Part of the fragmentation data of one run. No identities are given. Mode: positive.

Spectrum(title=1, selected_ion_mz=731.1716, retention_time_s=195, x=np.array([377.0831,378.0850,163.0387,379.0858,359.0742,156.0738,377.9340,548.0359,530.7119,213.0057,438.9798,366.6548,135.0460,707.0585,233.0642,343.0343,185.0143,309.9693,347.0583,377.0169,187.0190,237.0156,411.0491,324.9725,353.2951,393.0573,173.9670,111.1180]), i=np.array([1.00,0.23,0.16,0.14,0.08,0.05,0.05,0.05,0.05,0.04,0.04,0.04,0.04,0.04,0.04,0.04,0.04,0.04,0.04,0.04,0.04,0.04,0.04,0.03,0.03,0.03,0.03,0.03]))

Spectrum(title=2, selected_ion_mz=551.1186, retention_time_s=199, x=np.array([163.0392,374.0753,164.0430,429.0727,411.0594,395.9139,429.1237,315.7145,143.8986,287.0577,115.9616,351.0431,385.0474,405.0685,255.0192,112.9911,135.0506,393.0476,215.0031,367.0644,394.0153,145.0240,218.9927,346.9865,369.0484,525.0327,156.9603,196.9796]), i=np.array([1.00,0.21,0.18,0.13,0.12,0.12,0.11,0.11,0.10,0.09,0.09,0.09,0.09,0.09,0.09,0.08,0.08,0.08,0.08,0.08,0.08,0.08,0.08,0.08,0.08,0.08,0.08,0.08]))

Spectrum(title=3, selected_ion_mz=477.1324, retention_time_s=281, x=np.array([477.1353,347.0738,153.0480,164.0381,163.0385,297.0954,167.0318,135.0454,316.1003,335.8440,388.3980,151.0109,139.9980,348.0783,359.2424,273.3394,315.1880,171.0473,329.0615,121.0268,218.9957,381.2026,447.0949,172.9868,448.0717,249.2518,423.0887,175.0715]), i=np.array([1.00,0.40,0.09,0.08,0.08,0.07,0.07,0.06,0.06,0.06,0.06,0.06,0.05,0.05,0.05,0.05,0.05,0.05,0.05,0.05,0.05,0.05,0.05,0.05,0.05,0.04,0.04,0.04]))

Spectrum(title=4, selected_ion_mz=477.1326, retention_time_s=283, x=np.array([477.1361,347.0724,163.0389,237.0031,164.0404,315.0983,153.0540,348.0686,381.0351,101.9056,255.0169,345.0436,434.7786,221.1399,289.1253,363.0346,185.0186,191.0142,218.9989,273.0400,350.0753,156.9978,184.0398,259.0590,289.0847,100.9675,195.1126,304.0689]), i=np.array([1.00,0.31,0.15,0.09,0.05,0.05,0.04,0.04,0.04,0.04,0.04,0.04,0.03,0.03,0.03,0.03,0.03,0.03,0.03,0.03,0.03,0.03,0.03,0.03,0.03,0.03,0.03,0.03]))

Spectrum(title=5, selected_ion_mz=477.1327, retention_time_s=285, x=np.array([477.1364,347.0743,163.0390,348.0786,153.0529,218.9975,187.0276,237.0082,273.0322,297.0956,363.0426,146.0243,219.9977,303.0879,435.1070,346.0237,148.9320,241.0039,360.7835,409.1878,117.0273,251.1125,254.8099,381.0452,400.8484,452.6507,145.0305,156.9855]), i=np.array([1.00,0.21,0.10,0.06,0.06,0.04,0.04,0.04,0.04,0.04,0.04,0.03,0.03,0.03,0.03,0.02,0.02,0.02,0.02,0.02,0.02,0.02,0.02,0.02,0.02,0.02,0.02,0.02]))

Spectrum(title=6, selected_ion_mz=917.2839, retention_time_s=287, x=np.array([463.1481,789.9838,419.1547,464.1510,264.1219,263.1216,677.9694,285.0978,477.1495,250.9122,420.1615,387.1390,285.0606,565.9720,657.9845,545.9752,247.9372,431.1089,391.1570,388.1337,431.9493,463.0934,149.8906,720.6948,267.1007,206.0631,399.0057,464.0319]), i=np.array([1.00,0.32,0.30,0.30,0.26,0.18,0.16,0.15,0.15,0.14,0.14,0.14,0.13,0.13,0.13,0.12,0.12,0.12,0.10,0.10,0.10,0.10,0.09,0.09,0.09,0.09,0.09,0.09]))

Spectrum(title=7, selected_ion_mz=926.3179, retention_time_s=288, x=np.array([477.1357,163.0389,923.0146,325.0916,924.0107,922.0133,474.1316,790.9816,478.1455,341.9338,467.1282,479.1242,222.1210,351.1370,792.0175,179.8761,218.8141,153.0504,326.0941,409.1162,182.0555,263.1291,194.0578,454.9499,192.0557,259.0562,307.0719,368.1320]), i=np.array([1.00,0.25,0.25,0.12,0.10,0.10,0.09,0.07,0.07,0.07,0.05,0.05,0.05,0.05,0.05,0.05,0.05,0.05,0.05,0.05,0.05,0.05,0.04,0.04,0.04,0.04,0.04,0.04]))

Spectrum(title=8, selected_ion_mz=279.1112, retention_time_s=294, x=np.array([279.1126,264.0890,219.0919,220.1002,265.0936,205.0734,179.0616,151.0523,248.0935,190.0712,206.0889,192.0856,164.0683,224.2764,247.0903,250.0819,222.0791,269.0522,107.9437,181.8297,249.0722,261.1035,167.0757,163.0399,203.0691,263.0811,238.0908,221.1227]), i=np.array([1.00,0.71,0.57,0.32,0.26,0.21,0.18,0.14,0.13,0.12,0.11,0.11,0.11,0.10,0.10,0.10,0.10,0.10,0.09,0.09,0.09,0.09,0.09,0.09,0.09,0.09,0.09,0.09]))

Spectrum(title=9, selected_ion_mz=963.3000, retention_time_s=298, x=np.array([509.1624,510.1679,477.1367,478.1275,244.0015,347.0783,509.0845,345.3719,361.9861,379.0044,412.1395,379.9908,512.1663,145.0253,333.1283,389.2062,410.1418,322.9987,365.2994,163.0387,204.0050,258.2618,166.9951,655.1156,392.0463,474.1021,285.1019,493.1037]), i=np.array([1.00,0.22,0.13,0.12,0.08,0.07,0.07,0.06,0.05,0.05,0.05,0.05,0.05,0.05,0.05,0.05,0.05,0.05,0.05,0.05,0.05,0.05,0.04,0.04,0.04,0.04,0.04,0.04]))

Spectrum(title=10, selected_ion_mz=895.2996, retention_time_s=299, x=np.array([441.1651,442.1674,409.1394,363.1322,477.1400,391.1265,423.1577,359.1059,345.1241,317.1254,377.1487,443.1708,163.0374,137.0610,377.1151,405.1354,364.1316,442.2349,392.1249,395.1581,373.1121,313.0946,346.1246,356.1141,397.1663,224.1273,335.1412,396.1436]), i=np.array([1.00,0.23,0.19,0.16,0.12,0.10,0.10,0.09,0.08,0.08,0.07,0.07,0.06,0.06,0.06,0.05,0.05,0.05,0.05,0.04,0.04,0.04,0.04,0.03,0.03,0.03,0.03,0.03]))

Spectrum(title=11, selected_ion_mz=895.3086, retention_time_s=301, x=np.array([441.1645,442.1681,395.1638,363.1327,373.1215,364.1325,409.1360,423.1565,347.0641,521.9040,345.1371,383.1397,336.1865,366.1480,377.1472,809.1255,396.1649,410.1357,174.0694,332.1022,358.1751,207.1984,414.1782,318.1343,421.1418,331.1113,165.0486,334.3425]), i=np.array([1.00,0.39,0.24,0.22,0.17,0.14,0.13,0.13,0.13,0.13,0.12,0.12,0.12,0.11,0.11,0.11,0.11,0.11,0.10,0.10,0.10,0.10,0.10,0.10,0.10,0.09,0.09,0.09]))

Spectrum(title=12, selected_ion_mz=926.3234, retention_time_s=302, x=np.array([477.1373,923.0167,922.0218,474.1317,790.9907,163.0411,442.1758,924.0119,677.9872,325.0909,462.9767,560.0995,441.1701,145.0468,598.4842,392.1251,494.1163,346.1712,211.0581,326.0678,382.1199,465.5369,484.1784,326.0966,592.1711,229.0195,456.1713,467.1315]), i=np.array([1.00,0.31,0.15,0.10,0.10,0.09,0.09,0.09,0.09,0.08,0.08,0.08,0.07,0.07,0.07,0.07,0.07,0.07,0.06,0.06,0.06,0.06,0.06,0.06,0.06,0.06,0.06,0.06]))

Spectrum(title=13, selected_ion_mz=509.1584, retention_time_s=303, x=np.array([509.1636,347.0742,329.1131,185.0761,177.0785,398.2061,187.0816,348.0823,229.0406,452.3662,363.0243,367.8296,123.0429,265.0580,349.1065,350.6627,374.1202,456.9113,229.0797,393.2649,163.0319,303.0735,347.9398,153.8884,245.8414,324.7430,373.1200,384.9614]), i=np.array([1.00,0.16,0.10,0.09,0.09,0.08,0.07,0.07,0.07,0.07,0.07,0.07,0.07,0.07,0.07,0.07,0.07,0.06,0.06,0.06,0.06,0.06,0.06,0.06,0.06,0.06,0.06,0.06]))

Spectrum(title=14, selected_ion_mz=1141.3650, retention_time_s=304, x=np.array([571.1885,409.1404,391.1268,377.1125,572.1946,410.1403,359.1021,593.1725,392.1317,378.1140,165.0573,573.1885,411.1404,594.1713,307.0637,339.0939,373.1203,361.0794,554.1851,379.1130,574.2124,539.1533,399.1027,142.8713,360.1098,485.5311,250.8913,551.6296]), i=np.array([1.00,0.89,0.56,0.42,0.30,0.29,0.21,0.16,0.15,0.13,0.10,0.09,0.09,0.08,0.08,0.08,0.07,0.06,0.06,0.06,0.05,0.05,0.04,0.04,0.04,0.04,0.04,0.04]))

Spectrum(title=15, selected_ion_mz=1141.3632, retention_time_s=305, x=np.array([571.1918,409.1371,391.1273,572.1923,377.1145,410.1409,593.1722,359.0997,392.1310,378.1202,339.0899,411.1464,226.0760,573.1895,553.1796,340.0995,594.1892,308.0833,393.1397,209.0737,431.1222,331.1061,363.1283,571.5420,273.9251,303.1115,373.1173,307.0685]), i=np.array([1.00,0.85,0.42,0.38,0.30,0.26,0.14,0.13,0.11,0.11,0.10,0.08,0.07,0.07,0.07,0.06,0.06,0.05,0.05,0.05,0.05,0.04,0.04,0.04,0.04,0.04,0.04,0.04]))

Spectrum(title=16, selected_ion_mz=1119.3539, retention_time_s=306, x=np.array([571.1887,409.1398,572.1952,391.1287,410.1439,377.1122,359.1053,392.1283,378.1235,393.1353,573.1979,290.0694,331.1097,411.1564,553.1727,349.1101,309.9306,481.0723,594.1631,339.0988,449.3359,498.6924,378.0981,554.1833,609.1259,219.8600,503.1937,874.1053]), i=np.array([1.00,0.56,0.22,0.21,0.20,0.17,0.12,0.09,0.08,0.07,0.07,0.06,0.05,0.05,0.05,0.05,0.04,0.04,0.04,0.04,0.04,0.04,0.04,0.04,0.04,0.04,0.04,0.04]))

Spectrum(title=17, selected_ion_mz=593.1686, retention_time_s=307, x=np.array([361.0787,173.0203,399.0943,431.1223,329.0574,409.1418,174.0252,593.1703,285.0664,364.1361,205.0473,362.0812,299.0787,432.1316,289.0758,363.1311,330.0624,395.0587,359.1117,391.1270,293.0683,329.0953,285.1030,392.1334,248.0552,303.0573,320.0416,363.0698]), i=np.array([1.00,0.52,0.39,0.26,0.25,0.18,0.18,0.15,0.14,0.12,0.12,0.12,0.11,0.11,0.11,0.11,0.10,0.10,0.09,0.09,0.09,0.09,0.09,0.09,0.09,0.09,0.08,0.08]))

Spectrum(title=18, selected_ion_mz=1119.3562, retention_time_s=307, x=np.array([571.1899,409.1389,391.1283,377.1117,572.1936,410.1406,392.1332,359.1024,378.1172,573.2020,339.0922,411.1460,165.0525,307.0716,321.0847,341.1000,228.0872,360.0982,553.1825,393.1362,313.0964,331.1026,374.1278,554.1828,318.0208,349.1185,376.7657,410.9279]), i=np.array([1.00,0.94,0.48,0.39,0.27,0.25,0.18,0.17,0.15,0.14,0.07,0.06,0.06,0.05,0.05,0.04,0.04,0.04,0.03,0.03,0.03,0.03,0.03,0.03,0.03,0.03,0.03,0.03]))

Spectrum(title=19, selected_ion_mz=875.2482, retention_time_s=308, x=np.array([409.1398,571.1955,391.1288,395.0616,377.1097,447.0835,410.1374,363.0703,609.1362,392.1278,339.0865,377.0429,433.0675,333.0507,572.1956,345.0578,277.0946,278.0970,539.1741,465.1061,378.0397,378.1174,448.0872,610.1327,347.1425,414.0607,359.1060,371.0786]), i=np.array([1.00,0.62,0.39,0.37,0.28,0.26,0.23,0.23,0.19,0.19,0.16,0.16,0.13,0.12,0.12,0.12,0.11,0.11,0.11,0.10,0.10,0.10,0.10,0.10,0.10,0.10,0.09,0.09]))

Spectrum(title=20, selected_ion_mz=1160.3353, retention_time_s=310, x=np.array([593.1729,571.1915,594.1784,409.1410,595.1932,361.0776,572.1842,1157.2925,573.1930,410.1442,399.0962,347.1346,1017.2669,383.0502,227.0778,373.1084,441.1580,391.1245,313.0641,323.0558,615.1381,947.2157,239.1654,300.8116,365.0596,433.1014,521.1904,778.0041]), i=np.array([1.00,0.30,0.30,0.25,0.19,0.16,0.11,0.10,0.10,0.10,0.08,0.08,0.08,0.07,0.07,0.07,0.06,0.06,0.06,0.06,0.06,0.06,0.06,0.06,0.06,0.06,0.06,0.06]))

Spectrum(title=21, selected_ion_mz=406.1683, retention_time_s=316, x=np.array([391.1295,381.1458,313.0956,363.1278,307.1423,335.1347,377.1123,349.1145,380.2020,373.1167,290.1028,272.1132,315.1147,359.1013,289.0923,333.1241,331.1059,276.1073,144.0835,261.0972,316.1425,263.0779,236.1179,308.1525,151.0410,275.1586,292.1187,321.0755]), i=np.array([1.00,0.24,0.21,0.17,0.17,0.14,0.11,0.11,0.10,0.10,0.09,0.09,0.09,0.09,0.09,0.08,0.08,0.08,0.08,0.07,0.07,0.07,0.07,0.07,0.07,0.06,0.06,0.06]))

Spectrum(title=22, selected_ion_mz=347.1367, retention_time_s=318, x=np.array([347.1386,269.1083,329.1268,182.0846,297.1046,287.1126,330.1302,270.1068,245.1069,234.1182,181.0710,241.0871,243.0934,298.1034,168.0770,154.0701,273.0984,259.1124,269.0586,271.1161,164.0784,120.0805,134.0709,267.7933,238.1354,105.0640,196.1023,255.0890]), i=np.array([1.00,0.79,0.55,0.36,0.30,0.29,0.27,0.25,0.23,0.22,0.19,0.19,0.19,0.18,0.16,0.15,0.15,0.15,0.15,0.13,0.12,0.12,0.11,0.11,0.11,0.11,0.11,0.11]))

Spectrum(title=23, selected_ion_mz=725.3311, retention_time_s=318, x=np.array([297.1072,280.0848,182.0814,253.1146,281.0854,298.1118,208.1018,239.8615,482.7240,279.1089,308.8665,144.0848,172.8479,471.0714,715.2535,323.0630,391.1246,449.2222,159.8031,235.1075,254.1141,619.1633,337.1726,209.1080,511.1431,303.0942,658.2623,688.2650]), i=np.array([1.00,0.24,0.21,0.21,0.20,0.15,0.14,0.12,0.12,0.11,0.11,0.10,0.10,0.10,0.10,0.10,0.10,0.10,0.09,0.09,0.09,0.09,0.08,0.08,0.08,0.08,0.08,0.08]))

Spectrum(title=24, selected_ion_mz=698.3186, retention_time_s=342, x=np.array([270.0967,271.0973,222.0710,208.0960,240.0840,527.1872,252.0844,270.1468,416.0314,199.0015,206.1026,225.0728,256.9584,437.7047,264.0964,641.7407,214.8016,593.1788,243.1059,257.8876,307.1479,180.1561,188.0629,336.8145,351.9683,562.0983,182.0846,383.2021]), i=np.array([1.00,0.22,0.11,0.11,0.10,0.10,0.09,0.08,0.08,0.08,0.07,0.07,0.07,0.07,0.06,0.06,0.06,0.06,0.06,0.06,0.06,0.06,0.06,0.06,0.06,0.06,0.05,0.05]))

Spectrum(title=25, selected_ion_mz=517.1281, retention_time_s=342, x=np.array([163.0393,145.0297,135.0449,319.0865,164.0435,146.0317,150.0365,107.0498,126.0637,136.0488,117.0637,376.9241,292.1279,414.9807,132.0780,270.1631,162.1186,345.0685,294.1179,307.1393,283.0688,165.0486,248.1404,117.0314,137.0673,137.1349,312.1843,381.0584]), i=np.array([1.00,0.23,0.20,0.11,0.10,0.09,0.08,0.07,0.06,0.06,0.06,0.06,0.06,0.06,0.06,0.06,0.06,0.06,0.05,0.05,0.05,0.05,0.05,0.05,0.05,0.05,0.05,0.05]))

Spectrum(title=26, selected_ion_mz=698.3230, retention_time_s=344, x=np.array([270.0958,271.0968,208.0940,252.0867,281.1267,272.1022,681.2236,254.0983,264.9770,303.1136,511.1682,147.0190,224.0826,375.1604,542.2412,170.8389,222.0793,470.0784,241.0956,465.1505,335.1437,621.1906,250.1605,265.1552,284.1113,654.2039,551.0173,637.2261]), i=np.array([1.00,0.20,0.14,0.07,0.07,0.06,0.06,0.06,0.06,0.06,0.05,0.05,0.05,0.05,0.05,0.05,0.05,0.05,0.05,0.05,0.05,0.05,0.05,0.05,0.05,0.05,0.05,0.05]))

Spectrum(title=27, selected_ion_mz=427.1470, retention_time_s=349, x=np.array([289.0632,321.0845,180.0661,391.1283,290.0696,181.0771,377.1118,290.1009,289.0949,359.1019,331.1083,322.0834,251.0786,199.0870,205.0723,263.0782,233.0748,227.0828,293.0894,360.1092,207.0894,245.1041,329.0922,261.0652,223.1184,170.0997,235.0884,333.1199]), i=np.array([1.00,0.70,0.60,0.50,0.42,0.42,0.39,0.36,0.34,0.33,0.32,0.27,0.24,0.24,0.23,0.22,0.21,0.21,0.20,0.19,0.19,0.18,0.18,0.18,0.17,0.17,0.17,0.17]))

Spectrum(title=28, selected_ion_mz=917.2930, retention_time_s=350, x=np.array([677.9703,789.9843,409.1350,402.2098,401.2098,151.0344,391.1413,545.9677,340.1506,363.1266,657.9716,709.7076,453.9440,384.2072,410.1483,678.9869,228.0737,357.0275,565.9586,163.0476,433.9418,441.1010,391.1202,250.9230,391.9780,379.1301,407.1237,540.0701]), i=np.array([1.00,0.94,0.85,0.54,0.52,0.44,0.40,0.35,0.34,0.34,0.32,0.32,0.31,0.31,0.31,0.31,0.30,0.28,0.28,0.27,0.27,0.27,0.26,0.25,0.25,0.25,0.25,0.25]))

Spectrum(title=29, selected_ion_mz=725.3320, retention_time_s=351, x=np.array([297.1073,298.0942,182.0815,280.0824,253.1196,300.1029,725.3406,249.1385,312.0961,299.0953,267.1322,279.0969,254.1157,265.0873,281.0913,475.1714,311.1278,98.1160,197.1333,236.1195,251.1062,282.0873,192.0607,297.0334,340.1029,298.0212,152.0423,346.0158]), i=np.array([1.00,0.63,0.38,0.31,0.27,0.10,0.09,0.08,0.08,0.08,0.07,0.06,0.05,0.05,0.04,0.04,0.04,0.04,0.04,0.04,0.04,0.04,0.04,0.04,0.04,0.04,0.04,0.03]))

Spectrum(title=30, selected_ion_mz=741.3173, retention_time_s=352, x=np.array([311.1246,240.1223,196.0947,294.0973,208.1006,267.1380,180.1018,312.1241,179.0667,322.1439,352.1618,265.1229,182.0815,320.1292,313.1203,198.0818,241.1261,741.3130,222.1158,263.1175,251.1406,115.9252,179.9666,212.1120,166.0500,322.9236,268.1366,543.2477]), i=np.array([1.00,0.44,0.38,0.34,0.24,0.23,0.23,0.22,0.19,0.18,0.17,0.14,0.12,0.12,0.11,0.11,0.10,0.10,0.10,0.10,0.09,0.09,0.09,0.09,0.09,0.09,0.09,0.08]))

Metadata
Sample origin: Psychotria acuminata
Acquired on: impact
Preparation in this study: Plant extracts analysed at 10x, 20x or 100x dilution by LC-MS/MS on a Bruker impact QTOF.
Material: plant extract
Dose: 100x dilution
Study: Psychotria Plant Extracts
Repository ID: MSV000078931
